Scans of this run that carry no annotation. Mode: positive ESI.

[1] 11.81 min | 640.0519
strong (>30%): 136.0646 138.0562
medium (5-30%): 118.0877 137.0652 197.0899 216.0308 232.0845 312.0736 364.6779 415.9937 428.0286 441.9394 497.1140 604.0493

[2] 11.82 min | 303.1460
strong (>30%): 100.0491 109.9632 112.9643 114.9790 140.9271 146.0667 182.8998 184.9213 202.0388
medium (5-30%): 103.9445 108.9667 128.9421 142.0449 156.9724

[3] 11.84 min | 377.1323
strong (>30%): 136.0527 166.0967 255.1254 283.1212 284.1310
medium (5-30%): 107.0835 220.9162 241.0827 254.1035 256.0967 269.1004 285.1317 312.1555 331.0863

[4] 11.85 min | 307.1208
strong (>30%): 146.0407 174.0332 217.0488
medium (5-30%): 118.0411 130.0444 133.0655 138.9651 175.0319 184.8910 189.0554 202.0276 202.9066 222.0851 229.0472

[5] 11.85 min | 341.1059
strong (>30%): 111.0440 130.9601 140.9117 140.9470 181.9714 202.9129 203.1208 206.1085 221.8974 241.8714 324.8651 332.7224
medium (5-30%): 139.9180 144.9238

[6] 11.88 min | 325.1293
strong (>30%): 118.9230 122.9460 130.9563 147.0780 158.9488 159.0825 171.8645 184.8914 186.9030 192.8825 202.9078 220.9215 246.8673
medium (5-30%): 143.9182

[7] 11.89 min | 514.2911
strong (>30%): 100.0483 145.9680 295.1891 341.8465 344.8631 370.9071 374.9118 436.8269 442.8040
medium (5-30%): 261.7932 279.8048 291.9834 336.8529 340.9700

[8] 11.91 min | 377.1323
strong (>30%): 256.1117 283.1235 284.1280 312.1623
medium (5-30%): 105.0472 122.0379 136.0518 160.9622 227.0930 228.1002 243.8792 255.1135 285.1321 312.2032

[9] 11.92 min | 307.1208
strong (>30%): 118.0423 146.0369 161.0634 189.0575 202.0250 217.0530
medium (5-30%): 133.0675 135.0693 172.9394 174.0436 184.9004 202.9209 203.0329 218.0498

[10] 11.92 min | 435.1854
strong (>30%): 283.1214
medium (5-30%): 138.1303 170.9738 184.9626 223.1517 237.0829 254.0873 255.1257 258.8768 282.1102 284.1227 299.1109 312.1624 361.1359

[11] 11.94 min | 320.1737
strong (>30%): 100.0481 143.0923 220.9209
medium (5-30%): 107.0536 116.9138 118.9295 133.8917 170.9556 184.8975 198.9388 202.9137 227.0285 229.0472 274.0393

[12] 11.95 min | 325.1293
strong (>30%): 135.0047 202.9068 220.9215
medium (5-30%): 102.9478 111.0463 118.9164 138.9273 169.9660 176.8902 184.9061 188.8878 197.8638 268.8802 286.7874

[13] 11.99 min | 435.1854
strong (>30%): 275.1584 283.1190
medium (5-30%): 159.0611 167.9433 184.9987 185.0775 186.0652 210.9224 228.8913 272.9573 286.8756 296.1250 299.8655 420.9295

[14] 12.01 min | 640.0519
strong (>30%): 136.0620
medium (5-30%): 100.0417 137.0694 193.1230 232.0925 326.1461 330.0598 332.2819 356.9161 368.9757 428.8497 521.2299 584.2493
weak (<5%): 351.9615

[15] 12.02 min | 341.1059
strong (>30%): 140.9512 204.9109 220.9202
medium (5-30%): 138.0276 154.9605 163.1949 169.9467 180.9303 200.9239 202.9147 206.0035 222.8673 246.8679 260.8871

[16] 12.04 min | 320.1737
strong (>30%): 100.0485 107.9876 115.0557 174.8902 202.9095 220.9241
medium (5-30%): 102.9431 116.9637 119.0501 156.9605 158.9526 184.9094 198.9204 200.9197

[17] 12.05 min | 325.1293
strong (>30%): 202.9098 220.9184
medium (5-30%): 105.0631 135.0390 144.9447 146.9303 156.8656 162.9498 173.8899 184.9005 197.2397 201.9945 244.8740 255.0604

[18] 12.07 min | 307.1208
strong (>30%): 133.0651 146.0346 161.0624 189.0558 202.0267 217.0507 218.0548
medium (5-30%): 118.0456 119.0104 128.9428 129.9649 162.0583 174.0291 229.0531

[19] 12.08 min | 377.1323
strong (>30%): 136.0522 227.0877 255.1195 283.1209 284.1296
medium (5-30%): 136.9284 198.0622 224.1872 226.0894 256.0923 256.1246 269.1044 285.1319 330.0780

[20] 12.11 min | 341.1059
strong (>30%): 202.9062
medium (5-30%): 100.9684 105.0670 133.0217 134.9693 165.9680 166.9570 184.8960 186.9192 195.9944 211.8883 220.9187 242.8875 262.8779

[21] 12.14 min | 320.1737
strong (>30%): 100.0447 148.9059 168.8961 184.9020 202.9135 204.9102 245.0526
medium (5-30%): 124.9376 142.9669 148.9997 174.9424 200.9206 201.8223 217.0579

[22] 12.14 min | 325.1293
strong (>30%): 202.9101 220.9151
medium (5-30%): 103.9418 111.9727 133.0210 158.0928 169.0568 174.9412 178.9386 184.8912 200.9337 206.9003 227.8733 262.8840

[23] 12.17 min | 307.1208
strong (>30%): 146.0419 161.0595 189.0559 202.0296 217.0499
medium (5-30%): 118.0425 124.9814 133.0623 162.0613 174.0288 188.0780 190.0571 202.9066 218.0666

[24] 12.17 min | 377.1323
strong (>30%): 111.1159 137.0590 241.0777 255.1012 283.1192 284.1260 285.1403 312.1592
medium (5-30%): 226.8807 240.1016 254.0907 270.1066 295.1544 331.0833

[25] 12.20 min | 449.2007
strong (>30%): 283.1187
medium (5-30%): 148.0544 150.0523 190.8203 202.0009 226.0879 254.0846 255.1250 282.1123 284.1189 311.1486 312.1542 329.0709 419.1389

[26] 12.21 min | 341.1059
strong (>30%): 119.0820 122.9382 202.9087 220.9197
medium (5-30%): 136.9252 137.9966 139.9163 153.9627 180.9324 182.9111 204.9477 253.1378 260.9053 300.8568

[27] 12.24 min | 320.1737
strong (>30%): 100.0494 122.0697 129.8840 133.1024 139.0112 200.9239 202.9146 216.8745
medium (5-30%): 112.9783 130.9303 143.0811 159.0018 160.9151 302.8712

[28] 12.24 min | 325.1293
strong (>30%): 162.9352 202.9103
medium (5-30%): 101.0228 104.9460 136.0598 148.9221 180.0942 180.8809 184.8915 195.9705 200.9203 204.8921 220.9116 232.8638

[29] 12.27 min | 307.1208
strong (>30%): 161.0609 189.0549 202.0257 217.0503
medium (5-30%): 118.0413 133.0645 146.0390 147.0402 174.0332 202.9092 203.0322 215.0258 218.0506 229.0503

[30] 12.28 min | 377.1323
strong (>30%): 136.0536 136.0864 138.0586 166.0945 213.0766 245.0283 254.0827 255.0812 255.1242 270.0909 283.1252 284.1294 285.1372 314.0355

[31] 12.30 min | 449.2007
strong (>30%): 283.1214 312.1597
medium (5-30%): 254.0840 255.1237 256.1122 269.1440 278.1181 284.1253 285.1331 297.1418 299.1194 311.1535 313.1657 331.0882

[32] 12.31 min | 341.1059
strong (>30%): 108.9587 140.9557 201.9223 202.9103 220.9170
medium (5-30%): 103.0361 122.9536 150.9204 153.0879 171.8555 179.0887 224.8668 263.1436 270.0362

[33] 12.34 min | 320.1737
strong (>30%): 100.0518 101.0462 125.0620 184.8938 202.9104
medium (5-30%): 128.9507 140.9476 156.9546 170.9062 200.9195 203.0385 221.0620 224.9993 231.0362

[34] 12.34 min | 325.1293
strong (>30%): 176.8852 202.9103 220.9186
medium (5-30%): 109.0632 128.8684 136.9213 145.9216 156.9584 166.9525 178.8745 186.9075 204.9210 206.8933 249.0485

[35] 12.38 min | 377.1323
strong (>30%): 136.0500 149.0918 166.0951 200.0933 218.8560 239.1018 241.0744 255.1180 256.1326 269.1083 283.1248 284.1299 331.0861
medium (5-30%): 141.0513

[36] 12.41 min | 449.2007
strong (>30%): 283.1208
medium (5-30%): 254.0824 255.1230 256.1159 269.1405 282.1104 284.1245 285.1301 299.1172 311.1519 312.1617 313.1665 331.0902
weak (<5%): 253.0708

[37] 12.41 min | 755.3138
strong (>30%): 449.2003
medium (5-30%): 217.0776 243.1228 283.1373 286.2956 289.1114 307.1176 311.1515 312.1575 406.1344 418.1508 420.1606 450.2009 451.2157

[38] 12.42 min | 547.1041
strong (>30%): 283.1180 347.0576 358.9096 361.1337 377.1199 387.8145 394.8031 395.0226 408.0139 418.1575 420.1483 449.1949 509.1098 511.0976

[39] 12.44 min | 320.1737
strong (>30%): 100.0477 143.0802 148.9131 202.9165 203.0396 279.0143
medium (5-30%): 104.9451 111.0312 128.8945 138.9661 144.9371 177.9098 228.8842 308.8245

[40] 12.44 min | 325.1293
strong (>30%): 176.8916 202.9105 226.8411 280.8932
medium (5-30%): 103.0536 111.9078 127.8701 128.8711 145.0648 158.8779 161.8895 182.9407 191.0006 220.9188

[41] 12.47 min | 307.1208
strong (>30%): 133.0661 161.0632 202.0281 217.0520
medium (5-30%): 105.0718 118.0438 133.9965 134.0689 146.0368 184.8991 189.0598 202.9028 203.0287 218.0562

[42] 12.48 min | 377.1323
strong (>30%): 118.9179 123.0768 136.0455 202.9119 212.0724 227.0915 241.0662 255.1204 258.9244 269.1089 284.1252 285.1252 312.1585 332.0770

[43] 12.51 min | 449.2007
strong (>30%): 283.1212
medium (5-30%): 253.0700 254.0793 255.1248 256.1027 282.1178 284.1279 285.1363 299.1181 311.1501 312.1599 313.1642 331.0901
weak (<5%): 269.1373

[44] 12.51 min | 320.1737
strong (>30%): 101.0168 140.9595 156.9645 190.0197 202.9088 224.8825
medium (5-30%): 107.0497 121.8840 136.0783 138.9941 155.8946 178.9631 191.8814 214.0676

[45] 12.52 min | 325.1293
strong (>30%): 202.9088
medium (5-30%): 104.0051 114.9481 149.9688 159.8875 163.0322 165.8881 174.8981 177.9727 184.9051 193.8916 200.9193 220.9140 228.8795

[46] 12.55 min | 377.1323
strong (>30%): 136.0526 188.9228 198.1000 199.1099 200.0976 202.9128 214.0793 227.0873 244.8868 255.1188 260.9013 283.1195 284.1374
medium (5-30%): 249.3095

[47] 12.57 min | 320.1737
strong (>30%): 100.0525 103.9432 109.0655 116.9192 130.9623 137.9828 140.9498 145.9261 160.9219 179.0808 202.9091 217.0440 245.0429 254.8426

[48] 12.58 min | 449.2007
strong (>30%): 283.1217 312.1634
medium (5-30%): 254.0819 255.1320 256.0946 257.1441 282.1128 284.1277 297.1268 299.1161 302.8220 311.1508 331.0859 392.1185

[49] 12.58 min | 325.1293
strong (>30%): 202.9109 220.9233
medium (5-30%): 102.9438 114.9520 115.0072 120.9545 133.8966 176.9547 178.9639 184.9014 198.1212 221.0034 244.8726 266.9518

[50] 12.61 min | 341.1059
strong (>30%): 198.8928 202.9132 211.0529
medium (5-30%): 100.0805 137.0605 139.9128 184.8996 197.0904 200.9142 204.9068 220.9205 222.8938 225.8703 236.9293

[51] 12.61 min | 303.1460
strong (>30%): 118.0453 217.0500
medium (5-30%): 103.0482 110.9935 122.9502 126.9443 128.9390 133.0625 137.9613 146.0370 161.0588 166.0759 174.0329 189.0547

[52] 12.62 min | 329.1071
strong (>30%): 111.8711 112.9022 129.0109 187.1132 189.0498 192.9758 227.8599 243.8828 245.0379
medium (5-30%): 115.0011 174.0771 198.9364 200.7962 306.8820

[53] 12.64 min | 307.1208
strong (>30%): 161.0607 189.0548 202.0267 217.0512
medium (5-30%): 105.0705 118.0444 131.0502 134.0027 146.0390 173.0589 174.0307 202.9064 203.0293 218.0543

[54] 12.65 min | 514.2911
strong (>30%): 117.0511 256.9092 322.0859
medium (5-30%): 101.0545 174.9871 208.9515 278.7988 294.0637 321.2584 339.0344 353.8824 355.0782 406.1091 471.1328

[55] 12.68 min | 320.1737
strong (>30%): 158.0687 202.9112
medium (5-30%): 100.0483 101.0566 122.9415 125.0582 134.8917 135.0360 158.9698 177.0112 177.0608 180.1407 184.8984 242.8892

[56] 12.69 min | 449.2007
strong (>30%): 123.0583 254.0762 256.0919 270.1032 283.1224 313.1635
medium (5-30%): 227.0858 241.0886 257.0993 299.1107 312.1619 325.1653 332.0819 418.1434

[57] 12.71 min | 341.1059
strong (>30%): 202.9124
medium (5-30%): 102.0544 112.0428 116.9796 136.9967 164.9272 171.8852 196.9603 203.9164 216.9394 220.9296 222.9197 252.9718 288.8885

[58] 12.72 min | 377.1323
strong (>30%): 108.9605 117.0663 121.0989 157.9215 175.8899 196.9364 219.1053 220.9188 228.9449 243.0972 256.1261 281.0521 284.1269 360.1802

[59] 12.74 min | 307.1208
strong (>30%): 161.0600 202.0265 217.0515
medium (5-30%): 102.0428 118.0427 131.0481 133.0657 133.9980 146.0363 174.0338 189.0605 202.9079 218.0566 241.0497

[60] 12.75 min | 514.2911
strong (>30%): 100.0502 117.0531 246.9061 259.1319 285.1403 300.9262 415.1009
medium (5-30%): 188.9718 248.9535 277.8146 302.0879 311.1780 417.7851 475.1762

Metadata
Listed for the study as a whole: Human, Rat, Mouse, Monkey
Mass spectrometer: 6530 QTOF/MS
Sample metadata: material: liver microsomes; time: 4 h
Data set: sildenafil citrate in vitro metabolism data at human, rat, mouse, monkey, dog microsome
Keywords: sildenafil, liver microsome, metabolite, metabolism
